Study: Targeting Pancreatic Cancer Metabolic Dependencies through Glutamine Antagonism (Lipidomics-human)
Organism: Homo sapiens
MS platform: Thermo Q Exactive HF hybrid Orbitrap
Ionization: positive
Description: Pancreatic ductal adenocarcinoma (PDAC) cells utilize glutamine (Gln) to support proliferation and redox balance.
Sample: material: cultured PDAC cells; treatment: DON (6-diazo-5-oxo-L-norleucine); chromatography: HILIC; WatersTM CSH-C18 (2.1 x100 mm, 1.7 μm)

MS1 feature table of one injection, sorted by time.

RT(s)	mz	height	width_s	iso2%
564	77.7758	8.1e4	11	-
564	268.1036	5.6e4	6	-
564	188.0705	4.4e4	16	-
564	204.1228	4.4e4	7	-
564	98.0718	3.5e4	21	-
565	136.1051	1.0e5	18	-
565	212.0406	8.6e4	10	-
565	70.0768	6.3e4	6	-
565	126.0664	3.6e4	19	-
565	165.1133	2.7e4	17	-
567	121.4679	1.1e5	14	-
567	121.4895	8.4e4	23	-
567	124.0395	7.9e4	17	-
567	108.0812	3.4e4	38	-
567	130.1422	2.8e4	67	-
567	160.0759	2.6e4	21	-
568	136.0469	1.5e5	13	-
568	101.0698	1.2e5	15	-
568	165.0168	1.2e5	9	-
568	212.0387	1.1e5	18	-
568	103.0547	1.0e5	13	-
568	165.0921	8.8e4	12	-
568	203.1703	4.1e4	66	-
568	77.7429	3.7e4	20	-
568	433.1108	3.7e4	16	-
568	147.0117	3.6e4	11	-
568	137.0729	3.3e4	17	-
568	194.1177	3.1e4	33	-
568	101.1078	2.9e4	66	-
568	220.0370	2.8e4	18	-
568	129.0645	2.8e4	16	-
568	182.6659	2.6e4	6	-
570	261.0543	1.7e5	19	-
570	134.0602	1.5e5	7	-
570	109.0652	7.6e4	13	-
570	146.1653	7.3e4	48	-
570	123.0195	6.6e4	13	-
570	77.7655	5.9e4	30	-
570	288.2026	5.8e4	14	-
570	77.7757	5.6e4	15	-
570	148.0395	5.4e4	30	-
570	256.0812	5.4e4	17	-
570	411.1281	5.1e4	12	-
570	77.7312	5.1e4	27	-
570	129.0919	5.0e4	14	-
570	429.1001	3.9e4	17	-
570	582.1749	3.6e4	11	-
570	119.0256	3.4e4	14	-
570	181.4988	3.2e4	10	-
570	445.1640	2.8e4	18	-
570	284.1339	2.5e4	30	-
572	107.0495	1.1e5	14	-
572	144.0964	1.0e5	13	-
572	183.0786	1.0e5	13	-
572	137.0599	9.6e4	10	-
572	401.1013	9.1e4	13	-
572	173.0815	8.6e4	13	-
572	193.0948	7.4e4	18	-
572	423.0829	7.3e4	12	-
572	247.1286	7.1e4	11	-
572	114.0553	6.5e4	21	-
572	302.0807	6.2e4	18	-
572	164.0709	4.8e4	14	-
572	132.0810	4.5e4	15	-
572	206.0814	3.9e4	10	-
572	242.0187	3.3e4	14	-
572	437.1321	3.2e4	13	-
572	274.0919	3.0e4	14	-
572	260.0585	2.4e4	17	-
572	592.2020	2.2e4	7	-
573	163.0537	5.0e4	49	-
573	121.4458	4.1e4	12	-
573	121.5342	3.8e4	17	-
573	285.0204	2.9e4	17	-
573	252.0490	2.9e4	18	-
573	77.7320	2.9e4	39	-
573	134.0814	2.6e4	14	-
573	145.1310	2.5e4	12	-
573	121.4696	2.4e4	10	-
573	91.0704	2.3e4	16	-
573	160.1810	2.3e4	26	-
574	136.1041	1.3e5	12	-
574	192.1561	7.7e4	15	-
574	123.0687	5.6e4	17	-
574	244.1290	5.3e4	14	-
574	203.2751	4.0e4	37	-
574	271.0816	3.4e4	20	-
574	146.0812	3.2e4	12	-
574	119.0727	3.2e4	18	-
574	147.0761	2.7e4	14	-
574	445.0654	2.4e4	11	-
574	234.1411	2.4e4	17	-
575	162.0746	1.5e5	8	-
575	212.1504	1.0e5	27	-
575	165.0929	1.0e5	9	-
575	180.0447	5.6e4	46	-
575	229.0795	5.4e4	13	-
575	100.1126	5.0e4	55	-
575	284.1966	3.9e4	51	-
575	261.1207	2.6e4	45	-
577	172.1164	5.5e4	66	-
577	301.0466	4.1e4	21	-
577	260.1967	3.2e4	15	-
577	146.0816	2.7e4	13	-
578	260.0203	7.1e4	21	-
578	136.0480	6.0e4	9	-
578	197.1649	5.3e4	33	-
578	282.0020	4.7e4	19	-
578	192.0616	3.8e4	11	-
578	165.9827	3.0e4	25	-
578	123.0203	2.4e4	9	-
578	243.1084	2.2e4	8	-
579	215.2231	2.0e5	52	-
579	258.1196	1.4e5	15	-
579	248.0267	4.3e4	15	-
581	102.0919	1.4e5	15	-
581	182.1264	1.2e5	7	-
581	163.1099	9.8e4	13	-
581	212.1521	7.4e4	16	-
581	233.0632	4.5e4	13	-
581	165.1138	3.6e4	33	-
581	98.0970	2.5e4	25	-
581	161.6231	2.4e4	15	-
582	166.9803	1.4e5	38	-
582	212.0404	8.2e4	9	-
582	371.1125	7.5e4	13	-
582	146.0865	6.4e4	8	-
582	146.1502	6.4e4	4	-
582	121.5122	6.3e4	8	-
582	344.0907	6.1e4	10	-
582	77.7431	5.4e4	4	-
582	103.0395	4.9e4	16	-
582	121.4903	4.4e4	18	-
582	265.1446	3.5e4	13	-
582	203.1710	3.5e4	20	-
582	136.9500	2.8e4	19	-
582	203.9557	2.2e4	24	-
583	282.1192	1.3e5	31	-
583	256.9794	7.2e4	12	-
583	121.5130	6.9e4	8	-
583	121.4697	6.6e4	4	-
583	77.7660	5.6e4	6	-
583	121.4466	3.1e4	11	-
585	96.9579	6.3e4	23	-
585	162.9292	6.3e4	20	-
585	121.4681	5.4e4	20	-
585	234.9979	5.3e4	11	-
585	77.7652	5.1e4	8	-
585	171.9596	3.8e4	25	-
586	213.0159	1.8e5	11	-
586	121.9582	1.7e5	55	-
586	164.9949	1.7e5	11	-
586	98.9848	7.5e4	11	-
586	269.0395	5.3e4	12	-
586	202.9221	4.6e4	18	-
586	156.0770	3.1e4	22	-
586	230.0425	2.8e4	9	-
586	291.0212	2.6e4	9	-
586	121.4915	2.4e4	12	-
587	146.0856	7.8e4	16	-
587	137.9841	6.5e4	24	-
587	150.0776	3.3e4	29	-
587	87.0448	2.7e4	20	-
589	212.0390	7.5e4	19	-
589	134.1178	7.0e4	44	-
589	121.5083	4.7e4	5	-
589	164.0671	3.0e4	39	-
590	162.1511	9.4e4	7	-
590	277.0892	9.2e4	15	-
590	203.1027	7.1e4	18	-
590	385.1283	6.7e4	21	-
590	144.9277	3.8e4	23	-
591	162.1494	1.1e5	7	-
591	123.0408	7.6e4	30	-
591	254.0694	3.8e4	18	-
593	170.0927	1.3e5	30	-
593	212.1499	6.9e4	13	-
594	172.1209	8.5e4	14	-
594	192.9788	7.2e4	13	-
594	214.9604	5.1e4	12	-
595	149.0269	1.9e5	11	-
595	339.0866	7.8e4	13	-
595	301.1131	7.3e4	11	-
595	303.1100	6.5e4	13	-
595	337.0894	6.2e4	13	-
595	140.0022	5.8e4	12	-
595	343.2337	5.7e4	16	-
595	175.1080	5.3e4	13	-
595	219.0268	4.6e4	19	-
595	322.1063	2.5e4	14	-
597	341.0847	3.6e4	14	-
597	305.1084	3.2e4	13	-
598	172.0674	4.0e4	14	-
598	181.0288	3.5e4	16	-
598	147.0444	3.1e4	9	-
600	224.1130	7.0e4	15	-
600	180.9508	5.6e4	11	-
600	182.9479	5.0e4	11	-
600	198.1968	2.3e4	25	-
601	275.1461	2.3e4	34	-
601	217.1044	2.3e4	10	-
603	97.0767	1.0e5	27	-
603	279.0932	7.9e4	19	-
603	85.0768	6.9e4	21	-
603	99.0923	6.6e4	28	-
603	168.0692	5.4e4	19	-
603	296.0207	4.7e4	9	-
603	312.9525	4.7e4	9	-
603	199.0756	4.6e4	15	-
603	73.0769	3.8e4	20	-
603	314.9495	3.5e4	9	-
603	109.0816	2.2e4	15	-
604	362.1013	3.2e4	12	-
605	198.0975	1.0e5	8	-
605	247.0789	9.9e4	10	-
605	145.0498	8.1e4	10	-
605	127.0393	7.8e4	18	-
605	289.0486	3.7e4	19	-
605	174.0336	2.2e4	35	-
605	77.7432	2.2e4	16	-
607	85.0292	1.9e5	24	-
607	300.1649	3.6e4	10	-
608	212.0381	7.4e4	6	-
608	264.1078	3.3e4	16	-
609	100.0763	9.4e4	18	-
609	286.1144	8.6e4	21	-
609	302.0707	6.8e4	10	-
609	242.1233	4.2e4	14	-
609	144.1497	3.3e4	27	-
609	138.0552	3.2e4	28	-
609	118.0655	2.2e4	72	-
611	212.1515	1.2e5	31	-
611	230.1137	7.8e4	16	-
611	204.0870	5.0e4	21	-
611	255.1075	2.5e4	10	-
611	384.1496	2.3e4	17	-
613	207.0867	1.7e5	12	-
613	212.0403	1.1e5	32	-
613	168.0771	5.7e4	14	-
613	207.0978	5.3e4	17	-
613	147.0225	4.7e4	17	-
613	171.0655	3.6e4	13	-
613	247.1289	2.8e4	16	-
613	192.8456	2.8e4	24	-
614	158.9813	1.6e5	20	-
614	338.0499	1.1e5	10	-
614	308.0909	1.1e5	17	-
614	212.0385	1.1e5	6	-
614	340.0471	7.0e4	12	-
614	713.0665	6.6e4	12	-
614	174.9949	5.9e4	16	-
614	313.9830	5.8e4	12	-
614	173.9164	5.1e4	27	-
614	715.0630	4.9e4	12	-
614	177.0438	4.8e4	12	-
614	336.0530	4.7e4	10	-
614	168.9610	4.6e4	18	-
614	711.0694	4.5e4	13	-
614	213.0956	4.4e4	20	-
614	209.9878	3.9e4	18	-
614	391.9603	3.5e4	14	-
614	717.0604	2.9e4	13	-
614	709.0725	2.8e4	12	-
614	342.0440	2.8e4	12	-
614	231.0978	2.3e4	17	-
614	292.1027	2.3e4	16	-
616	200.0078	9.3e4	21	-
616	179.0408	4.3e4	12	-
616	285.0467	2.2e4	13	-
617	115.9579	1.7e5	20	-
617	111.0445	5.3e4	16	-
617	69.0344	3.0e4	34	-
618	129.0549	6.2e4	11	-
618	304.0865	5.3e4	13	-
618	117.9549	4.6e4	18	-
618	310.1129	4.4e4	11	-
618	83.0499	3.5e4	14	-
618	170.9580	3.1e4	20	-
618	199.1807	2.7e4	41	-
618	258.1196	2.5e4	17	-
618	77.7425	2.2e4	24	-
620	287.0597	4.8e4	13	-
620	165.0761	4.5e4	11	-
620	82.9457	4.3e4	35	-
620	147.0654	3.4e4	11	-
620	233.8718	2.9e4	24	-
620	132.0659	2.5e4	16	-
621	214.9426	5.5e4	25	-
621	216.9398	3.4e4	25	-
621	247.0749	2.5e4	14	-
621	666.1318	2.4e4	16	-
623	80.9487	1.3e5	35	-
623	90.0557	9.6e4	11	-
623	198.1240	5.5e4	30	-
623	175.9134	3.4e4	25	-
623	231.8747	2.8e4	24	-
624	97.0291	2.0e5	15	-
624	349.1174	1.1e5	35	-
624	121.4682	2.6e4	27	-
625	359.2400	2.9e4	20	-
625	333.5690	2.9e4	16	-
626	234.9978	2.8e4	14	-
626	120.1023	2.7e4	19	-
629	256.9798	2.7e4	12	-
632	252.1441	1.5e5	124	-
632	180.9509	6.5e4	16	-
632	162.9294	4.1e4	11	-
632	116.0024	3.1e4	19	-
632	106.0867	2.4e4	87	-
633	191.1029	6.5e4	12	-
633	182.9479	5.3e4	18	-
633	284.1966	5.3e4	30	-
633	180.0446	5.1e4	45	-
633	137.9842	4.4e4	11	-
633	236.1501	2.9e4	18	-
635	96.9580	5.6e4	12	-
635	171.9597	3.5e4	14	-
635	202.9219	3.2e4	11	-
635	198.0633	3.1e4	19	-
635	163.1331	2.7e4	63	-
636	128.9538	1.8e5	11	-
636	211.1445	1.4e5	38	-
636	339.0866	1.0e5	15	54
636	301.1131	9.2e4	12	-
636	337.0895	8.4e4	13	-
636	303.1099	8.1e4	15	45
636	161.0924	5.2e4	17	-
636	243.0434	5.2e4	18	-
636	245.0534	3.3e4	14	-
636	174.0877	3.3e4	18	-
636	230.0830	2.9e4	15	-
636	247.0505	2.2e4	15	-
636	206.0484	2.2e4	13	-
637	202.9608	2.3e4	9	-
639	180.9787	6.6e4	9	-
639	128.0709	5.4e4	12	-
640	140.0021	9.6e4	12	-
640	181.0287	7.0e4	12	-
640	120.0415	6.8e4	4	-
640	203.1050	3.3e4	8	-
640	203.0005	2.6e4	8	-
641	120.0894	1.3e5	7	-
641	198.0974	8.1e4	20	-
641	148.0429	3.1e4	16	-
641	205.0570	3.0e4	10	-
643	113.1077	1.2e5	28	-
643	132.0659	1.2e5	6	-
643	77.7412	6.4e4	15	-
643	309.1290	6.4e4	23	-
643	180.0868	4.0e4	19	-
643	98.9844	3.1e4	12	-
643	338.0753	2.9e4	30	-
643	158.9966	2.2e4	13	-
644	244.0793	1.3e5	37	-
644	215.0637	7.4e4	15	-
644	440.0921	4.7e4	17	-
644	215.0341	4.3e4	7	-
644	257.0746	4.2e4	8	-
644	393.1066	2.8e4	17	-
644	419.1263	2.3e4	9	-
646	102.0368	8.8e4	9	-
646	251.1239	8.3e4	13	-
646	307.0258	7.4e4	32	-
646	121.5316	5.1e4	8	-
646	391.1011	2.8e4	11	-
646	246.1814	2.2e4	10	-
647	336.0975	1.9e5	16	-
647	77.7409	1.0e5	8	-
647	457.1335	7.3e4	20	-
647	77.7296	6.7e4	13	-
647	121.4440	6.5e4	8	-
647	132.0469	6.5e4	19	-
647	244.1904	2.3e4	15	-
647	445.1633	2.2e4	18	-
649	121.4653	1.6e5	8	-
649	121.5105	1.6e5	9	-
649	77.7636	1.4e5	9	-
649	98.9846	1.3e5	12	-
649	86.0607	1.3e5	20	-
649	230.0449	1.2e5	15	-
649	415.1151	1.2e5	11	-
649	196.0395	9.5e4	19	-
649	212.0402	9.4e4	16	-
649	299.0524	8.4e4	20	-
649	77.7750	8.2e4	9	-
649	124.0730	7.1e4	12	-
649	77.7634	7.0e4	13	-
649	77.7630	6.9e4	8	-
649	98.0606	6.5e4	15	-
649	418.1100	6.3e4	15	-
649	385.1532	5.8e4	8	-
649	446.1589	5.7e4	13	-
649	306.0615	5.6e4	17	-
649	238.5637	5.3e4	23	-
649	198.0431	5.2e4	12	-
649	240.0657	4.6e4	11	-
649	189.0182	4.5e4	16	-
649	77.7187	4.4e4	13	-
649	305.0691	4.2e4	21	-
649	77.7737	4.0e4	16	-
